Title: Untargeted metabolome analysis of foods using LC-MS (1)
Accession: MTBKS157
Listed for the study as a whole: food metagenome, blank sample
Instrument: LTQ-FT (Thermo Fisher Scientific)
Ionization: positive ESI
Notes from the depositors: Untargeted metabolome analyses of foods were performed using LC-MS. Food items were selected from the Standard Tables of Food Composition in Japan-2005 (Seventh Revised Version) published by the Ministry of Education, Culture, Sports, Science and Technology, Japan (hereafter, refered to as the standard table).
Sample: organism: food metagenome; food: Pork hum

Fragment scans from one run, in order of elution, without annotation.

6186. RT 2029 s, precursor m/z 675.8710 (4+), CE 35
1990.447 8
1987.639 6
1983.802 6
1951.923 12
1943.051 7
1926.901 5
1892.075 7
1839.664 5
930.300 6
903.225 20
902.612 45
849.381 20
843.263 5
837.321 19
824.414 12
786.740 19
781.713 5
780.963 8
762.009 7
729.774 5
724.993 100
719.010 54
706.020 13
667.181 10
664.771 7
663.293 6
662.627 17
658.184 7
641.628 5
635.542 6
618.589 10
614.319 7
602.333 23
586.089 6
531.442 7
511.316 10

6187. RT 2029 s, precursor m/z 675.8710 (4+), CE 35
1997.843 5
1995.376 5
1986.877 12
1975.205 8
1952.866 10
1951.960 53
1946.775 9
1935.340 7
1930.680 12
1921.080 10
1811.116 10
1008.888 6
1008.034 6
930.360 13
903.919 9
902.901 40
849.564 21
844.320 5
837.482 16
825.138 10
824.329 9
786.917 30
781.425 7
780.768 6
762.105 8
725.114 100
719.228 44
706.746 5
705.943 9
667.063 10
662.879 19
618.697 11
614.396 9
602.398 24
531.536 9
511.124 9

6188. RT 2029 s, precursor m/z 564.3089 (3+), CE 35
787.842 4
747.145 100
738.592 14
737.941 16
690.152 3
689.492 6
650.056 3
639.660 5
638.985 12
555.155 4
552.697 2
525.670 3
415.242 3
199.093 3

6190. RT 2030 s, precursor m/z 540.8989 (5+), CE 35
1998.085 19
1994.938 5
1991.527 18
1989.813 26
1972.937 6
1971.072 6
1954.461 6
1946.579 8
1929.526 5
1914.544 8
825.302 4
687.595 5
686.931 6
672.392 94
669.377 7
667.405 6
637.312 6
633.017 4
614.225 11
602.459 100
590.375 6
585.886 51
576.345 5
571.704 6
531.655 5
530.358 8
512.294 5
511.314 6
510.652 6
504.498 50
491.509 8
452.046 23
440.264 4
431.275 5
344.142 5
330.315 4

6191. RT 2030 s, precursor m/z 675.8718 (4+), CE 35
1995.111 14
1993.275 55
1989.322 23
1972.224 26
1966.295 14
1955.487 20
1951.129 20
1949.713 16
1948.783 23
1932.166 9
1901.538 15
1880.053 12
1007.992 12
930.205 10
902.750 52
849.352 16
843.161 15
837.384 20
824.802 20
802.126 8
798.703 10
786.853 21
780.871 21
761.847 14
742.709 12
725.013 100
719.073 14
706.090 21
690.814 11
662.462 18
651.600 9
618.156 7
602.243 27
586.120 10
531.629 17
511.119 10

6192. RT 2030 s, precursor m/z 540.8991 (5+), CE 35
1999.803 8
1999.130 4
1993.437 4
1992.794 16
1990.661 6
1985.094 4
1981.461 14
1970.385 5
1966.240 6
1955.880 6
1948.416 31
1911.821 6
1801.931 5
825.492 5
687.280 4
674.007 5
672.498 88
670.474 3
614.182 3
603.067 14
602.340 100
585.953 65
571.492 3
531.731 14
530.830 6
530.106 8
528.865 8
511.175 9
505.988 5
504.652 34
491.732 9
452.080 16
431.223 6
417.333 4
383.833 4
344.368 8

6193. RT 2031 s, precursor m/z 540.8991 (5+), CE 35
1983.577 16
1978.772 7
1972.567 6
1963.341 25
1952.338 10
1945.889 9
1875.848 22
688.742 3
687.351 4
673.226 4
672.323 82
670.503 3
669.482 7
650.622 4
628.514 6
614.078 9
609.408 6
602.257 100
590.388 6
585.888 76
576.214 5
531.625 10
530.453 23
528.716 5
522.260 6
511.379 7
510.642 4
504.450 42
491.476 6
451.923 23
440.685 3
431.543 6
383.416 4
344.269 7
335.346 5
308.200 6

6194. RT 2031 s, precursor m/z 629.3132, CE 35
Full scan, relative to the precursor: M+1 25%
615.862 3
613.577 2
611.420 6
604.079 2
600.536 2
540.260 100
522.095 5
512.485 2
497.538 2
441.174 25
423.280 2
413.137 3
385.309 27
342.099 2

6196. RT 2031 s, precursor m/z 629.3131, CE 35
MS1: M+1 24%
611.440 7
540.255 100
522.228 7
512.307 4
499.131 2
441.178 29
385.270 24
296.112 3

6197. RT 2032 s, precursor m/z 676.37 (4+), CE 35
1999.208 37
1995.023 13
1985.491 42
1981.845 7
1980.972 20
1980.211 12
1946.193 7
1921.209 17
1867.531 13
930.430 25
903.843 17
902.937 80
849.491 31
843.581 20
837.679 21
787.324 21
786.624 31
781.041 19
767.893 8
762.318 18
725.684 27
725.042 100
719.949 9
719.112 56
700.238 7
667.474 13
666.858 13
663.393 19
662.681 39
639.584 8
618.514 14
602.364 30
586.163 11
531.611 11
511.339 13
383.276 7

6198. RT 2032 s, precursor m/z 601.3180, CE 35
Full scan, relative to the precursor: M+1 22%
593.143 2
592.492 3
591.465 4
589.178 5
586.828 3
585.687 3
583.332 24
581.800 2
577.231 3
575.206 2
568.018 2
565.439 2
562.883 2
556.924 3
512.311 100
508.395 6
499.706 2
494.365 19
484.256 5
413.188 25
395.107 3
385.200 27
296.127 2

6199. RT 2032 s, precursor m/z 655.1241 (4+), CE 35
1995.132 8
1972.908 13
1971.062 14
1945.282 11
1922.359 19
1902.883 9
930.373 10
887.999 10
873.779 11
872.610 13
871.666 8
824.310 20
815.375 16
784.821 8
777.753 15
771.926 7
768.134 11
766.553 26
759.472 19
758.518 16
739.970 8
701.854 35
647.242 18
646.497 7
644.428 7
642.616 14
637.282 15
628.688 7
620.820 100
615.726 7
614.845 8
611.041 9
592.385 9
583.016 92
550.402 12
549.711 8

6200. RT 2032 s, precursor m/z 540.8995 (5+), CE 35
1989.412 12
1982.966 9
1979.517 14
1968.450 3
1944.839 35
1931.156 11
1846.172 4
1828.396 7
672.539 93
667.661 9
626.533 4
619.803 3
614.094 9
605.794 4
602.473 100
590.224 6
586.675 5
585.906 65
576.330 5
571.667 7
531.596 5
530.423 14
510.869 6
505.189 6
504.566 25
495.040 3
491.680 10
452.116 25
449.403 4
440.168 6
431.193 4
344.161 10
335.365 3
330.221 5
325.839 4
321.096 4

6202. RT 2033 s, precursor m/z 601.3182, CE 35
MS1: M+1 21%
586.237 3
583.374 23
576.419 3
568.870 3
568.062 2
565.519 3
556.768 3
512.300 100
508.319 7
497.490 2
494.256 22
484.342 2
468.139 2
413.227 29
395.099 3
385.319 29
296.061 3
196.953 3

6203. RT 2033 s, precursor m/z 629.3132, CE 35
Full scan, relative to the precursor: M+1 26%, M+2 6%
619.884 2
615.480 4
611.220 6
540.336 100
522.181 5
512.287 3
441.243 21
423.339 2
385.315 23

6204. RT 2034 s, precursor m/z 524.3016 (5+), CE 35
1989.245 17
1981.857 11
1973.677 15
1958.172 13
1953.978 9
1929.896 22
872.680 7
759.512 7
758.551 11
741.536 5
740.681 6
740.047 8
659.345 5
658.660 9
656.179 10
655.474 33
649.398 5
620.848 27
612.445 6
611.766 7
606.590 6
583.347 100
582.714 24
577.074 9
555.323 10
551.087 7
550.071 55
515.570 7
508.778 11
498.469 19
494.218 8
465.741 18
437.464 19
431.974 5
430.379 5
412.721 11

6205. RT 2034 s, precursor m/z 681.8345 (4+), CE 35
1989.166 5
1988.200 39
1963.899 6
1962.113 4
1930.170 7
1024.906 5
945.885 5
910.535 3
865.844 4
865.011 100
815.743 3
814.911 3
813.804 6
812.877 29
806.952 4
799.481 7
796.583 5
791.993 4
775.330 26
769.280 5
759.235 3
753.464 6
726.916 4
726.153 17
720.334 5
672.687 5
670.754 5
660.514 9
659.570 4
654.063 13
648.942 11
644.496 9
631.006 6
568.688 3
549.557 7
402.414 5

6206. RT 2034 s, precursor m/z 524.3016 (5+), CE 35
1989.913 5
1983.905 5
1960.434 4
1945.551 13
1919.426 4
872.584 4
759.591 6
758.503 7
741.351 5
739.995 7
659.004 9
655.472 32
650.252 4
647.101 4
644.476 5
620.885 22
614.709 6
611.828 6
583.187 100
579.428 4
577.081 6
550.518 13
549.905 38
515.590 5
512.774 5
508.509 7
504.141 5
498.564 8
494.517 10
465.833 20
461.072 4
437.403 17
425.885 4
422.502 4
412.684 8
379.936 4

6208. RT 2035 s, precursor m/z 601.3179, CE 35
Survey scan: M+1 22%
592.219 7
584.633 2
583.363 23
572.856 3
569.050 2
512.232 100
508.469 6
497.580 2
494.296 15
484.118 4
467.753 2
413.148 26
385.221 26

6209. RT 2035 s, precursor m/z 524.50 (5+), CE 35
1979.702 8
1935.991 7
1898.523 7
872.504 5
854.590 4
777.742 5
759.510 10
758.519 7
741.580 4
740.212 5
658.880 6
655.592 19
649.768 6
644.346 3
621.016 19
614.442 4
611.762 4
583.196 100
576.828 6
555.252 7
550.134 54
515.524 5
508.874 3
506.758 7
504.368 4
498.484 5
494.331 13
465.877 18
461.247 4
438.075 4
437.356 16
436.596 6
432.889 7
427.903 5
412.934 5
288.319 4

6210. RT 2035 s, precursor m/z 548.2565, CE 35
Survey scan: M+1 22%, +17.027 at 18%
541.362 4
539.784 5
538.813 18
535.927 25
533.633 5
532.643 5
531.805 6
530.614 31
529.958 20
528.013 8
523.316 11
520.419 4
515.277 5
510.518 5
509.412 3
502.699 6
501.106 6
498.790 46
494.762 15
491.424 6
490.304 9
485.683 4
482.410 5
469.845 4
466.096 5
461.906 8
454.795 9
450.055 8
441.676 4
435.061 4
415.177 100
401.227 5
387.307 4
334.101 8
328.089 77
310.141 18

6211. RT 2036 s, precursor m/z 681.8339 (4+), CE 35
1997.603 4
1979.991 5
1978.164 6
1959.498 7
1954.526 4
1932.323 5
1919.513 3
1905.750 3
910.369 3
865.778 5
864.997 100
814.176 4
812.937 26
807.036 3
775.227 29
765.669 3
761.831 3
759.495 4
753.558 7
726.205 5
673.223 3
671.072 3
669.976 4
668.889 4
668.042 3
663.461 3
660.501 4
659.682 7
653.934 7
648.960 10
645.389 4
644.478 5
630.772 7
549.530 3
402.341 5
289.314 4

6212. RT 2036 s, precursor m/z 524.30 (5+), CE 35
1998.505 10
1983.507 5
1980.416 5
1979.239 8
1928.611 39
1923.222 10
1904.294 5
872.556 4
777.746 10
759.498 9
758.476 11
739.921 8
734.103 4
655.465 24
646.900 4
620.765 27
614.486 4
611.672 9
607.263 7
583.057 100
579.414 4
577.161 9
555.388 4
549.992 48
515.679 4
508.869 5
498.365 10
494.359 9
465.749 13
462.964 6
437.655 13
436.640 7
432.864 8
431.731 6
425.965 10
379.860 5

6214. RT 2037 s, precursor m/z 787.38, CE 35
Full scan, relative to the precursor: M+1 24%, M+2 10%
769.381 6
765.879 4
755.023 3
753.718 5
752.690 7
751.546 5
720.822 3
717.757 2
698.341 100
697.092 2
680.400 41
670.362 6
662.287 4
653.468 3
599.287 22
581.198 7
571.074 3
569.320 4
551.339 16
523.385 7
508.331 3
505.183 3
403.222 3
385.347 9

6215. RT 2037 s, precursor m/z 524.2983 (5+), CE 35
1997.537 17
1988.396 6
1981.048 4
1968.209 7
1963.892 5
1959.379 7
1953.845 6
1947.532 8
1918.212 6
854.673 5
759.493 10
758.519 8
739.832 9
701.740 5
655.533 15
649.486 5
620.895 31
611.631 8
583.388 100
582.774 9
577.093 8
550.458 47
549.842 26
515.466 7
506.702 7
504.325 4
498.447 8
494.542 7
488.837 4
465.687 21
437.585 27
436.852 9
433.095 6
430.563 7
426.252 5
412.771 8

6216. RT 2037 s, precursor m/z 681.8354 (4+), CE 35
1996.310 3
1994.135 16
1981.340 3
1969.044 8
1965.278 11
1955.111 5
1942.213 3
1938.178 8
1872.181 4
864.979 100
814.743 5
813.004 25
807.408 4
803.431 3
799.063 4
775.201 20
769.356 3
753.507 8
749.756 3
748.799 3
726.127 6
671.708 4
669.495 3
668.470 3
660.517 4
659.777 5
653.768 8
648.990 9
647.823 3
644.696 6
643.861 4
632.998 3
624.917 3
549.368 4
402.261 4
289.225 3

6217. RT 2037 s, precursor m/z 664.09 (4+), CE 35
1957.100 4
864.819 5
847.602 6
842.723 11
842.045 21
841.428 39
837.253 7
836.209 12
835.349 7
814.586 5
802.930 4
798.817 5
787.721 5
786.901 5
780.856 4
775.688 4
772.453 10
771.128 100
769.740 5
766.357 6
765.307 20
753.168 4
735.599 4
734.352 4
730.546 7
728.742 4
727.811 5
690.226 5
655.333 8
653.344 6
652.608 12
650.837 5
631.543 32
627.575 6
626.915 11
343.335 5

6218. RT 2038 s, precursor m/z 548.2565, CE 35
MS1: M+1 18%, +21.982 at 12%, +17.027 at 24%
539.701 23
538.752 14
537.565 4
536.379 22
535.508 5
532.711 5
531.929 15
530.318 38
529.402 14
527.783 5
524.749 15
523.316 11
515.767 12
509.703 4
507.405 4
499.078 34
498.172 18
495.393 6
494.744 16
490.105 4
485.869 7
466.450 8
461.931 8
458.917 6
442.452 8
441.694 10
435.269 8
433.180 5
415.264 100
401.031 5
399.394 5
334.127 5
328.113 61
310.146 22
299.948 5
284.237 5

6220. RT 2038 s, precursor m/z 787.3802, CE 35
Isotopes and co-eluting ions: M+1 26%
769.460 11
762.088 5
758.626 4
753.349 3
752.329 4
751.237 6
749.928 3
742.168 2
737.715 2
736.265 3
730.301 2
698.355 100
680.440 28
670.444 6
654.548 2
624.128 2
599.335 20
581.238 5
554.138 2
551.292 15
523.295 3
514.400 2
508.217 3
505.236 4
452.248 3
385.225 16

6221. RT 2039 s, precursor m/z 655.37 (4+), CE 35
1997.036 9
1962.852 16
1956.506 8
1951.322 27
1947.630 18
1946.609 10
1934.649 15
1901.342 8
1887.112 20
874.832 8
873.914 24
872.548 7
871.734 13
837.202 7
831.177 7
815.798 12
815.159 9
778.238 7
777.492 17
766.956 7
765.146 8
761.557 7
759.551 28
758.453 12
743.412 9
739.828 6
702.036 28
646.763 29
637.798 31
621.798 14
620.762 100
619.220 8
614.750 18
611.849 8
583.122 94
550.054 11
